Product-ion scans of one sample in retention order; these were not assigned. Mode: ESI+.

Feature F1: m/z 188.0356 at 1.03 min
Dominant [70-100%]: 188.036. Minor [10-30%]: 170.021 162.006. Trace [0-10%]: 141.014 143.984 142.053 159.970 135.044 138.965 86.952 121.963 161.006 181.929 86.091.

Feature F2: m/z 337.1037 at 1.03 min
Dominant [70-100%]: 337.107. Minor [10-30%]: 158.024 290.903 301.069 280.893 321.040 294.964. Trace [0-10%]: 273.120 308.916 120.044 317.035 139.077 155.040 281.110 121.103 296.924 335.126 249.118 303.012 314.925 209.992 287.060.

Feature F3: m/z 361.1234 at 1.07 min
Dominant [70-100%]: 239.065. Major [30-70%]: 113.035 361.122. Minor [10-30%]: 199.105 127.044 257.079 95.023 164.066 239.026 181.098. Trace [0-10%]: 177.011 348.117 320.894 201.117 341.020 191.042 351.042 143.119 258.084 97.025 260.076 342.034.

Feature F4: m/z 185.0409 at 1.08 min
Dominant [70-100%]: 185.041. Minor [10-30%]: 133.981 160.975. Trace [0-10%]: 159.966 84.952 149.092 156.974 179.046 143.980 148.123 97.968 116.982 137.027 140.992 141.995 177.983 179.972 147.112 150.987 98.970 118.955.

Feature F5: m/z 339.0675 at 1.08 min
Dominant [70-100%]: 339.069. Minor [10-30%]: 337.101. Trace [0-10%]: 337.061 97.027 259.045 239.039 254.966 110.076 127.037 85.030 122.067 182.084 258.933 141.087 213.034 188.039 312.907 296.045 135.115 177.053 183.016 322.064.

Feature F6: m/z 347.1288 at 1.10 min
Dominant [70-100%]: 347.129. Minor [10-30%]: 285.129. Trace [0-10%]: 121.026 185.081 329.123 243.053 185.047 139.038 155.033 141.055 285.087 216.121 194.796 203.052 147.021 181.060 233.044 332.956 97.023 200.133 330.093 274.042.

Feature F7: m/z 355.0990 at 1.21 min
Dominant [70-100%]: 355.096. Minor [10-30%]: 147.040 353.169 251.096 217.102 310.089 353.096 287.186 188.049 216.074 218.041 163.091 188.998 248.027 159.028 220.027 192.051 205.069 238.986. Trace [0-10%]: 129.012 268.046 332.081.

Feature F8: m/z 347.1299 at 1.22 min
Dominant [70-100%]: 347.131. Major [30-70%]: 225.073. Minor [10-30%]: 285.130. Trace [0-10%]: 183.065 155.070 226.075 328.004 345.052 127.036 213.161 185.076 175.109 216.100 345.109 320.907 330.134 184.064 179.042 258.144 305.816 273.036 281.094.

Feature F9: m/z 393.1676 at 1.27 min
Dominant [70-100%]: 393.167 232.096. Minor [10-30%]: 143.033 308.168 189.076 147.042 85.026 171.064. Trace [0-10%]: 172.065 391.086 119.048 233.098 148.042 264.127 190.085 391.157 197.058 290.173 130.084 374.217 146.022 246.070.

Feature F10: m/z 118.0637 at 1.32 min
Dominant [70-100%]: 118.064. Trace [0-10%]: 109.999 87.881 103.994 91.053 115.049.

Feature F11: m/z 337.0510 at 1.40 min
Dominant [70-100%]: 337.050 147.043. Trace [0-10%]: 119.049 148.045 253.032 191.062 105.033 335.205 110.070 157.085 231.137 254.058 106.132 206.088 129.002 131.086 84.047 159.107 190.069 335.120 234.070 218.086.

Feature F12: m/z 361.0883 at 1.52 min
Dominant [70-100%]: 361.087. Major [30-70%]: 175.106 185.129. Minor [10-30%]: 147.044 359.228 171.112 86.095 131.049 289.085 144.118 143.113 207.063 187.037. Trace [0-10%]: 240.098 175.062 169.025 215.057 179.027 280.070 176.104 303.056 342.169.

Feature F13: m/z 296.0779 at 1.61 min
Dominant [70-100%]: 105.033 163.039. Major [30-70%]: 273.063. Minor [10-30%]: 237.028 264.060. Trace [0-10%]: 136.075 161.014 219.018 249.094 121.063 123.044 282.077 110.976 201.017 124.993 146.998 233.046 266.070 205.084 291.038 292.019 189.009.

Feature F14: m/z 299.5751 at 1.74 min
Dominant [70-100%]: 279.064. Major [30-70%]: 193.045. Minor [10-30%]: 291.071 279.102 288.068 297.064 195.061 116.983 235.026 136.043 257.055 266.029 276.967 217.123 237.039 288.160 135.118 135.082 280.103 250.105 270.086 178.025.

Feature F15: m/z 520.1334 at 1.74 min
Dominant [70-100%]: 193.048. Major [30-70%]: 355.102. Minor [10-30%]: 209.043 520.129. Trace [0-10%]: 194.050 215.030 501.166 331.099 219.177 177.054 178.024 210.047 85.026 191.181 371.099 356.100 332.099 356.082 501.105 518.162 194.021 309.028.

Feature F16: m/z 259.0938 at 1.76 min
Dominant [70-100%]: 259.097. Minor [10-30%]: 229.049 205.045 227.065 246.111. Trace [0-10%]: 237.106 219.020 216.073 217.050 190.062 216.100 208.055 241.094 225.128 115.039 198.107 207.053 217.078 169.033 148.119 158.997 144.025.

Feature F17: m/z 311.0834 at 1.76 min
Dominant [70-100%]: 279.060. Major [30-70%]: 91.054. Minor [10-30%]: 288.065 85.026 294.901 270.057 233.983 309.047 179.107 283.096 273.106 297.027 226.061 237.027 295.916 300.101 83.980 281.067 177.051 180.035 290.020 294.100.

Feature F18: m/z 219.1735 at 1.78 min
Dominant [70-100%]: 172.096 201.164. Major [30-70%]: 219.171 203.176. Minor [10-30%]: 145.099 121.100 131.083 119.081 105.031 86.100 132.099 86.021 159.120 95.088 147.113 194.944 216.057 173.089. Trace [0-10%]: 168.056 146.105 121.994 147.025.

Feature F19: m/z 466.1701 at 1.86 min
Dominant [70-100%]: 289.052 466.171. Minor [10-30%]: 218.117 422.182 245.059. Trace [0-10%]: 162.135 127.037 380.170 161.132 464.181 423.190 420.233 135.115 290.053 121.064 401.232 441.078 105.068 151.038 291.062 250.056 180.149.

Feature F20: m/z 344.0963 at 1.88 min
Dominant [70-100%]: 134.059. Minor [10-30%]: 344.098 135.062. Trace [0-10%]: 326.081 105.034.

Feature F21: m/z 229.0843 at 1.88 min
Dominant [70-100%]: 229.084. Minor [10-30%]: 175.032 213.058 185.060. Trace [0-10%]: 159.041 214.043 189.026 188.043 211.078 209.037 210.148 145.062 105.051 173.072 141.067 113.960 127.033 220.064 187.043 193.126 145.099 199.057.

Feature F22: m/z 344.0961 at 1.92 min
Dominant [70-100%]: 134.060. Major [30-70%]: 344.094. Trace [0-10%]: 135.054 277.024 342.145 125.986 248.092 199.178 264.090 85.027 127.044 151.043 335.106 267.055 141.022 260.063 266.040 292.050 133.063 342.090 113.060 136.082.

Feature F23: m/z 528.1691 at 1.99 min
Dominant [70-100%]: 222.074. Minor [10-30%]: 528.167. Trace [0-10%]: 525.184 208.056 177.059 483.174 478.150 223.075 245.074 207.053 183.077 220.999 460.125 200.133 479.153 249.078 209.073 121.106 352.156 480.154 244.094 247.098.

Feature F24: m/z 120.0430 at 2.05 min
Dominant [70-100%]: 120.043. Trace [0-10%]: 78.985 115.007 92.047 103.050.

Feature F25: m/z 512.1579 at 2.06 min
Dominant [70-100%]: 229.086. Minor [10-30%]: 391.138 230.089. Trace [0-10%]: 209.078 512.156 175.037 392.142 193.051 147.042 187.035 269.073 208.059 211.073 177.049 389.156 109.101 474.180 355.101 430.128 159.044 148.123 229.019.

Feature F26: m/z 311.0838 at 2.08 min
Dominant [70-100%]: 193.048. Major [30-70%]: 288.067. Minor [10-30%]: 237.028 291.039. Trace [0-10%]: 203.025 279.065 189.005 194.051 289.081 305.047 179.027 285.027 128.984 270.051 255.039 300.083 143.001 151.038 173.012 195.014 219.020 146.997.

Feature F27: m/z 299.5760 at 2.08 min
Dominant [70-100%]: 288.104. Major [30-70%]: 288.066 193.046. Minor [10-30%]: 222.079 194.049 279.097 257.069 286.806 251.082 258.992. Trace [0-10%]: 112.997 177.000 146.994 291.013 131.004 140.026 237.027 161.030 271.085 279.014 91.053 219.010.

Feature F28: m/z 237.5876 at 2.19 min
Dominant [70-100%]: 203.069. Major [30-70%]: 230.095 127.032 186.105. Minor [10-30%]: 175.038 204.073. Trace [0-10%]: 187.037 231.098 147.044 187.106 232.092 131.049 171.022.

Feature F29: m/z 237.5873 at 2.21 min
Dominant [70-100%]: 203.069. Major [30-70%]: 230.094 127.032. Minor [10-30%]: 186.105 175.037 204.073. Trace [0-10%]: 187.036 231.096 147.043 187.108.

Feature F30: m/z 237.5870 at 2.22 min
Dominant [70-100%]: 203.069. Major [30-70%]: 230.094 186.104. Minor [10-30%]: 127.031 175.038 187.040. Trace [0-10%]: 204.072 147.044 185.098 231.095 128.035 205.074 125.015 212.086 176.043 188.099 232.090.

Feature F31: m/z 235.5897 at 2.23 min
Dominant [70-100%]: 230.093 203.069. Major [30-70%]: 127.031 121.027 186.103. Minor [10-30%]: 175.038 211.073 204.072 185.094 224.098 155.081 203.020 227.067 126.023 222.048 183.042 177.012 212.074 231.099 183.089 187.041. Trace [0-10%]: 223.049.

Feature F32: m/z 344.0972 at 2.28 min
Dominant [70-100%]: 134.058. Major [30-70%]: 344.092. Minor [10-30%]: 161.058 258.081 326.081 135.057. Trace [0-10%]: 160.077 209.126 342.232 269.018 301.091 229.161 145.053 227.095 130.039 258.154 152.983 241.100 328.080 196.080 239.096 297.184.

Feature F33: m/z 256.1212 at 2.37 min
Dominant [70-100%]: 212.092 194.097. Major [30-70%]: 180.079 181.085 185.101 166.132. Minor [10-30%]: 230.095 161.129 186.106 231.105 126.025 195.103 174.971 105.032 205.048 232.057 127.031 213.029 243.075 136.126 228.100 167.019.

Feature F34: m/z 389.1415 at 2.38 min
Dominant [70-100%]: 389.139. Minor [10-30%]: 225.147 265.099 207.063 266.100. Trace [0-10%]: 207.139 229.082 146.064 167.082 84.046 121.029 342.068 303.089 247.093 165.042 199.117 371.082 206.025 221.101 169.055 316.695 356.052.

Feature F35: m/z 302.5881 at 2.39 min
Dominant [70-100%]: 105.032. Major [30-70%]: 298.075 237.024 279.039 224.103 301.068 280.062. Minor [10-30%]: 219.017 280.109 191.039 281.072 261.030 127.037 195.023 170.034 97.026 255.060 229.152 177.007 127.111. Trace [0-10%]: 158.996 221.023.

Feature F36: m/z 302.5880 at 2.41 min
Dominant [70-100%]: 279.036 105.035 298.079. Major [30-70%]: 224.105 237.028 301.072 280.066 284.070 189.007 279.012 225.107 177.010. Minor [10-30%]: 219.020 290.091 192.046 264.094 172.128 179.023 261.026 200.047 271.104 229.015.

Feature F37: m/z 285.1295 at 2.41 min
Dominant [70-100%]: 285.131. Minor [10-30%]: 155.070 237.024 233.075 151.103 239.079 243.068 239.027. Trace [0-10%]: 169.091 252.086 275.040 283.203 190.040 263.086 262.942 175.038 251.095 122.029 205.120 131.038 181.044 283.120.

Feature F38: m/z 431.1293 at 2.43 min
Dominant [70-100%]: 431.130. Minor [10-30%]: 214.067 247.092 411.072 179.070. Trace [0-10%]: 129.098 397.210 165.051 173.132 429.171 124.119 283.133 429.217 110.064 127.028 201.164 249.103 315.147 410.266 121.029 131.048 233.061.

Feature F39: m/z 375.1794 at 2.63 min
Dominant [70-100%]: 375.181. Minor [10-30%]: 315.155 191.074 209.128 167.077 286.123. Trace [0-10%]: 241.123 175.074 263.095 183.083 326.110 192.101 219.055 161.008 193.101 211.110 339.167 279.173 197.093 218.109 206.040 328.106.

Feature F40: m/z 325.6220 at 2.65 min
Dominant [70-100%]: 282.098 257.098 190.004. Major [30-70%]: 166.061 305.108 309.184 145.098 252.081 297.102 173.054 213.055 239.072 251.099 302.138 206.073 217.084 192.080 267.057 258.080 307.050 167.083 205.065.

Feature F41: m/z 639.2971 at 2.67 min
Dominant [70-100%]: 475.265. Major [30-70%]: 457.253 476.270 439.242 397.235 157.098. Minor [10-30%]: 440.260 223.148 209.130 197.127 445.261 147.111 143.083 433.255 365.110 411.250 177.052 519.264 201.123 579.273 427.235 458.265.

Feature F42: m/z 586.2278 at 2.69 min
Dominant [70-100%]: 586.228. Major [30-70%]: 380.168. Minor [10-30%]: 218.116 381.173 203.069 207.065 342.099. Trace [0-10%]: 529.166 261.073 200.104 175.038 486.148 299.119 204.068 147.042 208.068 174.090 191.027 423.138 543.230 323.098 127.040.

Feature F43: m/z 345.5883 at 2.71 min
Dominant [70-100%]: 224.105 279.037 105.032. Major [30-70%]: 237.027 183.110 219.017. Minor [10-30%]: 329.019 303.093 298.078 321.050 106.034 303.045 159.000 225.106 266.079 164.035 280.044 213.004 226.119 242.114 170.031 194.999.

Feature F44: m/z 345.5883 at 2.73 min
Dominant [70-100%]: 105.032 279.036 224.105. Major [30-70%]: 237.025. Minor [10-30%]: 219.018 208.976 161.011 234.037 280.051 238.045 329.008 321.046 298.076 226.110 269.004 324.079 177.001 199.079 264.999 149.053 224.012 313.146.

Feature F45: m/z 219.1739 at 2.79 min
Dominant [70-100%]: 219.176. Minor [10-30%]: 133.098 201.162 203.183 109.092 95.086 168.074 149.137 188.112. Trace [0-10%]: 134.066 155.067 107.083 191.179 151.011 160.115 79.056 145.102 190.165 203.068 132.086 177.005 131.086.

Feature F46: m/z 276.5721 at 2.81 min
Dominant [70-100%]: 207.065. Major [30-70%]: 256.058 175.038 203.024 265.064. Minor [10-30%]: 222.047 179.021 221.031 147.040 177.006 231.057 161.012 119.048. Trace [0-10%]: 124.991 247.056 245.030 143.000 219.018 176.042 265.032 234.949 208.066.

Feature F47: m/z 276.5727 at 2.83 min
Dominant [70-100%]: 256.060 207.065 175.038 222.045. Major [30-70%]: 203.018 265.060 179.023. Minor [10-30%]: 263.044 213.045 143.001 231.051 161.011 203.071 234.949 185.012 221.031 176.043 208.071 252.963 239.038 203.091 235.055.

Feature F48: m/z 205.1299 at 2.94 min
Dominant [70-100%]: 205.128. Minor [10-30%]: 147.042 111.039 143.041 178.122 129.015. Trace [0-10%]: 153.034 177.049 145.069 149.090 157.011 177.101 165.115 123.115 178.055 132.962 176.014.

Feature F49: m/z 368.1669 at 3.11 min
Dominant [70-100%]: 368.169. Major [30-70%]: 359.161 350.159 121.102 207.067. Minor [10-30%]: 359.661 237.027 301.063 286.141 350.664 137.093 247.133 257.897 259.055 186.108 272.069 179.017 341.150 330.191 184.050 250.076 274.049.

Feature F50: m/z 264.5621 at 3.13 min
Dominant [70-100%]: 224.106 105.032. Major [30-70%]: 158.996. Minor [10-30%]: 177.006 191.022 202.982 219.015 245.002 263.009 173.005 184.974 195.012 98.973 225.116. Trace [0-10%]: 237.024 209.034 245.110 190.999 201.013 262.126 178.793 242.058.

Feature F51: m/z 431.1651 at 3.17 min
Dominant [70-100%]: 183.112. Major [30-70%]: 431.166 165.101. Minor [10-30%]: 184.114 137.106 181.092. Trace [0-10%]: 223.099 127.032 278.100 145.049 157.102 159.024 369.105 411.140 241.186 207.136 168.086 230.122 166.102 344.072 429.145 429.657.

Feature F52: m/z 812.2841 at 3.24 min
Dominant [70-100%]: 789.270. Major [30-70%]: 807.281 790.271. Minor [10-30%]: 224.106 791.273 809.285 589.277 229.085 581.213 808.284 669.215 554.249 176.071 607.230. Trace [0-10%]: 351.162 395.163 673.285 712.319 207.067 242.114 590.286 612.188.

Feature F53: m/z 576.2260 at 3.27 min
Dominant [70-100%]: 576.225. Major [30-70%]: 88.039. Minor [10-30%]: 132.012 192.027. Trace [0-10%]: 161.057 207.069 147.041 239.013 205.119 105.030 183.117 224.109 161.095 122.025 201.122 409.210 193.040 443.183 573.128 159.080 455.209 495.262.

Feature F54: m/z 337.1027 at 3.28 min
Dominant [70-100%]: 337.101. Minor [10-30%]: 116.984 312.130 293.090 263.111 180.076 287.047 97.028 128.065 154.989 243.102 291.041 176.109 249.115 320.901 163.040 185.064 187.015 247.010 271.104 191.071 247.133.

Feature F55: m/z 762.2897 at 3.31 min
Dominant [70-100%]: 762.290. Major [30-70%]: 145.059. Minor [10-30%]: 760.248 674.206. Trace [0-10%]: 189.029 207.069 274.098 701.217 161.059 179.047 249.057 275.093 675.222 759.259 230.088 175.072 245.056 159.112 688.259 418.159 131.050 701.151.

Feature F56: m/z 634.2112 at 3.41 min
Dominant [70-100%]: 224.106. Major [30-70%]: 631.273 242.116. Minor [10-30%]: 614.268 634.209 127.041 632.283 631.225 176.078 229.081 145.047 632.186 366.161 574.259 545.171 271.079 273.058 617.257. Trace [0-10%]: 369.138 105.033 575.288 631.348.

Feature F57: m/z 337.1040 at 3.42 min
Dominant [70-100%]: 337.101. Minor [10-30%]: 185.092 243.107 294.050 306.093 328.169 294.106 324.080. Trace [0-10%]: 207.061 244.099 328.652 335.191 177.133 335.117 315.115 92.984 151.101 119.084 105.048 189.045 198.983 247.062.

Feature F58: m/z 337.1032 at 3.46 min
Dominant [70-100%]: 337.102. Minor [10-30%]: 158.049 181.051 246.086. Trace [0-10%]: 261.079 291.059 205.098 161.043 262.116 271.110 143.085 185.064 273.166 162.060 179.073 264.073 149.052 183.067 327.005 107.048 237.106 286.024.

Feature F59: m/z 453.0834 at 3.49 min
Dominant [70-100%]: 203.069. Major [30-70%]: 245.079. Minor [10-30%]: 175.039 204.073 187.038. Trace [0-10%]: 288.087 453.083 246.082 227.069.

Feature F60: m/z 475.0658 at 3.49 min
Dominant [70-100%]: 475.067. Major [30-70%]: 459.272. Minor [10-30%]: 203.070 285.071 267.064 473.229 187.041. Trace [0-10%]: 231.106 441.265 371.051 185.082 229.089 195.081 204.073 173.135 250.124 389.080 199.147 460.265 301.112 414.200 314.156.

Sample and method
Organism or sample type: Citrus sinensis
Mass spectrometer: maXis 4G
Preparation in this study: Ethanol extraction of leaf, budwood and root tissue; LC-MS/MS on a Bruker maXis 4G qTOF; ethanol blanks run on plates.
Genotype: rootstock Swingle
Extract: ethanol
Setting: orchard grove
Strain: Valencia scion
Disease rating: 3
Material: Budwood
Study: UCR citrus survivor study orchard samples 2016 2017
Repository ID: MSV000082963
